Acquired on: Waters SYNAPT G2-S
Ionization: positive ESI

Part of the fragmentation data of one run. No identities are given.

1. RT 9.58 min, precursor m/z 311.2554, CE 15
strong (>30%): 311.255
medium (5-30%): 106.038 107.120 134.821 157.103 169.114 199.864 208.821 233.264 256.075 261.940
weak (<5%): 167.994 179.229 185.889 187.779 188.103 211.097 211.987 214.945 246.047 253.112 268.263 281.089 282.796 288.001 298.746 302.325 308.746

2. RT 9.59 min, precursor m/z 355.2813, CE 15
strong (>30%): 355.283
weak (<5%): 112.957 132.886 143.881 189.052 247.725 252.962 258.310 271.176 273.324 292.073 292.231 313.229 314.098 314.288 317.171 321.689 326.104 334.020 348.819 349.098

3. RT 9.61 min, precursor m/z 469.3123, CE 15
strong (>30%): 299.085 403.873 469.313
medium (5-30%): 160.033 184.888 197.116 200.859 200.865 202.886 207.025 231.060 268.956 281.096 282.876 296.124 296.989 301.165 321.227 336.084 343.134 363.263 385.175 404.102 429.302 438.290 441.822

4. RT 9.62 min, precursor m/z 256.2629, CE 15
strong (>30%): 102.091 160.098 174.861 187.144 201.101 240.136 242.082
medium (5-30%): 116.107 144.084 161.101 168.083 172.093 176.115 184.072 188.119 204.173 256.263

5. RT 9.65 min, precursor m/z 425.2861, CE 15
strong (>30%): 425.283
medium (5-30%): 129.824 148.032 171.004 199.119 222.086 224.739 224.922 233.019 239.128 248.017 254.980 266.135 273.027 291.023 307.012 311.258 313.189 315.122 320.844 324.927 338.709 343.136 358.238 359.403 385.239 394.299 418.304

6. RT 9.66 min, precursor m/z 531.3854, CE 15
strong (>30%): 531.385
medium (5-30%): 106.948 122.922 122.928 153.013 154.978 158.027 159.837 176.873 200.860 221.087 258.064 262.946 296.334 298.068 314.031 338.730 360.819 362.759 369.118 376.102 395.246 420.917 437.276 466.061 466.227 482.413 512.909

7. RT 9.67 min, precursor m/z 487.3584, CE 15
strong (>30%): 487.357
medium (5-30%): 132.988 135.001 150.976 158.966 161.022 222.260 288.020 345.196 462.867
weak (<5%): 112.895 158.032 191.971 218.922 244.868 258.820 282.058 284.937 296.709 301.743 330.131 331.170 355.035 357.894 359.984 366.793 389.394 482.923

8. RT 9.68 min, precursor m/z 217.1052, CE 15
strong (>30%): 115.055 129.068 136.099 148.115 150.099 150.119 160.086 175.084 176.080 190.077 202.123
medium (5-30%): 107.088 121.085 129.136 147.084

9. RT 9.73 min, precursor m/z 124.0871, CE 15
strong (>30%): 105.483

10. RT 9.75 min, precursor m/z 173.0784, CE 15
strong (>30%): 130.066 131.059 132.058 133.077 144.083 161.094 173.075

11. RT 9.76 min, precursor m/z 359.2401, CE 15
strong (>30%): 359.239
medium (5-30%): 114.090 158.027 176.094 190.020 224.032 274.181 286.059 293.926 313.203 341.070 344.106 345.110
weak (<5%): 149.032 158.179 160.083 203.030 268.300 316.146 333.110 333.149 344.096

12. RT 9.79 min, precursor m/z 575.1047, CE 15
strong (>30%): 226.975 307.729 348.329 361.775 509.391 536.280 541.385 575.103
medium (5-30%): 116.048 178.843 180.102 224.758 242.844 255.979 288.306 289.947 322.803 324.875 378.073 427.310 435.222 459.488 471.217 475.059 494.095 494.678 519.409 538.327

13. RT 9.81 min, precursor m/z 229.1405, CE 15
strong (>30%): 101.963 109.004 120.068 142.086 145.066 146.097 147.092 147.102 149.079 149.083 150.086 150.102 156.083 160.111 174.125 186.120 187.121 188.145 212.238 212.981 216.095
medium (5-30%): 191.065

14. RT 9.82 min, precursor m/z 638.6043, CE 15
strong (>30%): 283.265 311.294 349.156 504.303 555.291
medium (5-30%): 135.116 150.978 174.960 229.112 232.813 232.937 249.073 250.806 255.233 283.159 301.210 302.811 311.299 362.302 368.781 375.080 387.927 410.952 447.841 483.071 489.704 510.352 592.350

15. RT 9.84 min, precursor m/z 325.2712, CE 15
strong (>30%): 124.907 130.136 132.007 132.067 144.049 151.033 152.144 159.025 167.129 175.096 191.005 195.815 209.126 222.133 223.874 230.147 232.866 258.739 264.293 292.999 293.187 299.148 304.824 305.903 308.314 310.352 317.392 322.055

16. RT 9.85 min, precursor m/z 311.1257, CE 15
strong (>30%): 118.041 135.080 159.087 183.214 186.826 187.117 201.923 207.011 210.011 210.887 216.134 220.934 235.097 236.079 239.135 239.154 241.116 241.142 242.862 249.309 249.914 263.838 281.049 283.907 293.207 297.084

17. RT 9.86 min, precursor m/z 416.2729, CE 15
strong (>30%): 142.944 164.932 186.915 224.031 246.145 256.839 274.136 279.011 279.142 284.061 311.129 322.270 352.038 352.162 353.156 368.711

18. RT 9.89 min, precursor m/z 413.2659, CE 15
strong (>30%): 131.089 149.084 154.969 164.933 173.135 234.976 297.272 298.913 301.117 371.171 376.108 383.281 387.197 398.292 413.262
medium (5-30%): 121.064 240.022 371.158 371.221 375.213

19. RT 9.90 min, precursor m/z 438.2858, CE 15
strong (>30%): 108.001 136.047 147.008 186.170 211.058 230.194 245.076 293.216 343.130 355.306 421.106
medium (5-30%): 108.949 185.152 199.182 200.955 201.108 220.042

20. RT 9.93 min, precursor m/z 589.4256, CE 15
strong (>30%): 589.427
weak (<5%): 122.041 166.023 180.780 184.889 202.019 252.874 257.136 309.081 317.131 340.936 383.062 388.854 427.325 438.307 458.276 461.922 496.141 496.658 508.243 511.888 539.042 540.688 541.069 549.405 552.223 553.470 555.464

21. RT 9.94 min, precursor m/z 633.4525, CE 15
strong (>30%): 158.965 226.953 633.452
medium (5-30%): 111.046 202.863 225.785 226.943 227.127 234.809 242.929 250.958 294.873 306.794 313.016 330.836 343.876 361.795 384.660 400.893 402.951 412.307 422.697 469.561 487.341 576.873 611.817 612.304 623.452

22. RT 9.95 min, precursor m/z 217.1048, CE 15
strong (>30%): 104.050 115.054 119.074 121.076 122.087 129.072 134.096 136.088 143.059 148.088 149.072 174.057 176.095 187.146 201.047

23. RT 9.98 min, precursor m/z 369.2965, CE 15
strong (>30%): 369.297
medium (5-30%): 159.126
weak (<5%): 102.978 104.012 104.049 110.031 118.079 131.087 134.039 161.119 166.045 172.810 190.089 206.208 211.827 218.211 239.880 288.115 290.308 291.706 303.102 306.044 314.378 316.108 326.339 329.886 354.861 357.243

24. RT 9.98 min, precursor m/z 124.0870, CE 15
strong (>30%): 107.061 120.960 121.023 124.089

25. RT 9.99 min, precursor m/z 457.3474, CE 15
strong (>30%): 184.889 457.341 457.352
medium (5-30%): 118.987 120.003 148.154 185.889 186.913 234.939 252.871 252.963 261.127 274.141 293.168 296.222 320.933 323.123 377.088 398.245 398.276 411.239 412.345 430.713 437.459 447.938

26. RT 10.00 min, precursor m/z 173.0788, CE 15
strong (>30%): 131.072 132.084 134.096 135.095 145.055 159.104 160.087 161.087
medium (5-30%): 128.060 142.075 146.095

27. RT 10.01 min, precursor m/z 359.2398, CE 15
strong (>30%): 359.239
medium (5-30%): 167.087 224.922 344.104
weak (<5%): 161.184 184.888 222.131 225.111 236.977 240.268 282.916 286.134 327.971 342.120 344.816

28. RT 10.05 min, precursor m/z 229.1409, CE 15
strong (>30%): 108.895 117.057 129.132 129.150 138.827 148.021 149.084 152.959 157.090 158.813 162.028 174.106 174.134 178.862 178.872 180.971 189.875 192.164 194.184 200.101 201.200 201.219 202.822 212.075 215.121 218.159 229.141
medium (5-30%): 212.099

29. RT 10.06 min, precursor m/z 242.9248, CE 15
strong (>30%): 108.079 116.066 124.086 129.150 133.078 145.075 157.108 159.094 160.112 163.094 165.072 172.113 177.003 183.091 186.126 196.958 199.139 200.847 201.097 204.060
medium (5-30%): 201.902 225.927 234.061

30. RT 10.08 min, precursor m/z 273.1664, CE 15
strong (>30%): 133.077 148.055 154.035 175.133 189.106 197.104 200.143 230.137 273.163
medium (5-30%): 119.846 121.083 132.077 148.088 173.097 173.121 182.088 231.121 252.304

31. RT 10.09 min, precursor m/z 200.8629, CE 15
strong (>30%): 107.061 121.054 131.059 142.070 145.127 147.092 157.090 158.095 159.093 160.062 160.087 161.083 161.107 170.097 173.103 183.111

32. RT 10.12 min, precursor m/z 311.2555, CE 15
strong (>30%): 162.102 166.034 192.049 199.055 204.986 205.030 215.892 222.220 228.846 238.055 253.093 253.794 258.222 268.265 271.819 284.180 293.680 311.255

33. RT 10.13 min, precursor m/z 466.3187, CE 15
strong (>30%): 112.896 235.141 236.748 260.771 332.741 353.397 375.018 436.053 441.903 444.462 466.312 466.325
medium (5-30%): 104.005 112.959 202.886 297.155 300.788 323.910 329.166 331.216 353.126 361.111 376.163 385.170 399.278 432.913 458.079 464.555

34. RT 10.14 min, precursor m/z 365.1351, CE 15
strong (>30%): 365.136
medium (5-30%): 103.985 123.115 138.079 170.946 188.120 191.102 194.113 202.863 208.122 219.171 237.832 296.941 297.021 299.030 302.964 328.109 333.062

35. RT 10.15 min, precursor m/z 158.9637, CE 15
strong (>30%): 123.080 130.055 133.073 142.066 143.073 156.083

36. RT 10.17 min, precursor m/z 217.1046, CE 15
strong (>30%): 103.850 104.036 110.986 117.056 121.874 128.064 133.074 138.958 146.097 150.067 151.030 157.044 163.023 168.825 169.911 176.068 176.170 182.224 184.090 185.110 190.089 190.143 199.134 203.166 204.768 205.909 208.213 212.242

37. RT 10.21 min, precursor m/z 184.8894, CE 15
strong (>30%): 106.847 107.070 117.063 118.059 136.075 149.084 156.081 158.072 171.087
medium (5-30%): 146.070 160.086

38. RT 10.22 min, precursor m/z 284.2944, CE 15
strong (>30%): 106.089 134.099 156.053 159.855 164.080 188.108 198.089 206.128 211.125 226.097 227.203 240.228 241.182
medium (5-30%): 173.173 200.961 219.085 240.238

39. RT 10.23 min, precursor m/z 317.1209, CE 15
strong (>30%): 118.003 126.091 134.038 152.992 175.099 204.097 217.037 218.117 231.189 244.063 251.318 256.142 257.124 257.162 286.128 288.349 317.123
medium (5-30%): 188.057 200.859 251.078

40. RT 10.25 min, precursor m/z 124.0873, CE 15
strong (>30%): 104.102 109.076 110.940 115.996 122.137 124.086 124.091

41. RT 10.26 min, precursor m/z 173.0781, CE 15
strong (>30%): 117.056 129.876 132.084 132.927 134.086 159.104 161.084
medium (5-30%): 144.082 148.084 171.095

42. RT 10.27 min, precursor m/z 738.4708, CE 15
strong (>30%): 738.470
medium (5-30%): 136.006 160.103 163.029 195.002 216.927 224.886 225.981 278.921 282.982 346.944 390.980 450.481 461.280 462.860 467.375 469.784 486.520 523.061 575.790 605.365 608.636 624.793 635.392 645.630 699.452 704.120 724.208

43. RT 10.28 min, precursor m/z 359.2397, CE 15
strong (>30%): 359.238
medium (5-30%): 256.736
weak (<5%): 119.088 132.100 168.896 244.123 268.292 286.821 301.138 315.141 330.823 341.256 342.092 345.107 345.329

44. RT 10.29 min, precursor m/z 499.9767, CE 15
strong (>30%): 144.932 158.967 184.890 203.050 210.940 245.066 288.949 333.179 359.209 366.081 366.441 386.788 387.055 461.304 483.152
medium (5-30%): 158.961 185.962 247.109 267.001 299.087 341.413

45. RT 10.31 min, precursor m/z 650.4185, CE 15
strong (>30%): 650.418
weak (<5%): 141.078 151.072 170.868 174.916 174.938 228.137 242.924 250.184 276.945 287.767 288.018 291.005 360.694 424.020 440.981 448.910 454.693 470.400 491.224 520.187 521.659 525.108 566.980 574.401 613.296 628.821 641.859

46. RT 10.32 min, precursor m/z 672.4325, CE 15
strong (>30%): 672.432
medium (5-30%): 158.962 171.028 234.891 368.763 381.450 434.867 474.575 491.454 518.210 560.847 584.862 637.559
weak (<5%): 106.946 114.895 171.903 172.928 182.095 266.115 277.790 284.938 294.239 384.848 387.275 401.894 427.685 561.584 589.635

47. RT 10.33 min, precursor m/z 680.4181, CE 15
strong (>30%): 106.953 151.035 206.165 214.111 216.101 242.928 322.792 360.823 400.975 429.093 458.289 470.406 629.585 644.024 650.400 650.415 650.426 680.423
medium (5-30%): 191.007 196.163 202.871 216.925 226.953 281.051 343.222 411.393 459.466 669.571

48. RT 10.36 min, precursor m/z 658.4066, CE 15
strong (>30%): 106.952 158.966 218.920 226.218 226.952 300.821 417.257 444.804 513.986 628.414
medium (5-30%): 106.948 136.027 149.105 150.979 200.863 218.075 252.875 289.103 312.905 318.105 329.244 335.362 355.165 357.204 371.141 454.768 455.111 457.827

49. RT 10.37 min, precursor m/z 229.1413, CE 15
strong (>30%): 102.033 132.074 144.079 158.097 173.094 174.106 174.127 175.113 175.119 175.124 192.133 213.116 214.105 229.141
medium (5-30%): 105.069 132.052 148.062 162.117 173.071

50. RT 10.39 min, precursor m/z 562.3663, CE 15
strong (>30%): 562.368
weak (<5%): 109.856 181.115 199.087 210.909 218.080 232.930 274.016 279.339 284.865 326.144 348.180 350.876 361.164 367.194 404.209 410.505 453.174 460.476 461.737 463.375 494.451 495.947 501.211 515.031 523.482 523.928 544.781

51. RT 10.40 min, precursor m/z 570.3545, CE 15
strong (>30%): 184.886 570.348 570.362
medium (5-30%): 100.939 106.953 186.911 216.140 247.917 257.078 270.060 303.176 313.344 339.386 349.158 359.141 390.167 405.453 425.321 431.505 451.396 453.118 485.355 485.495 499.091 510.991 519.731 540.355 568.567
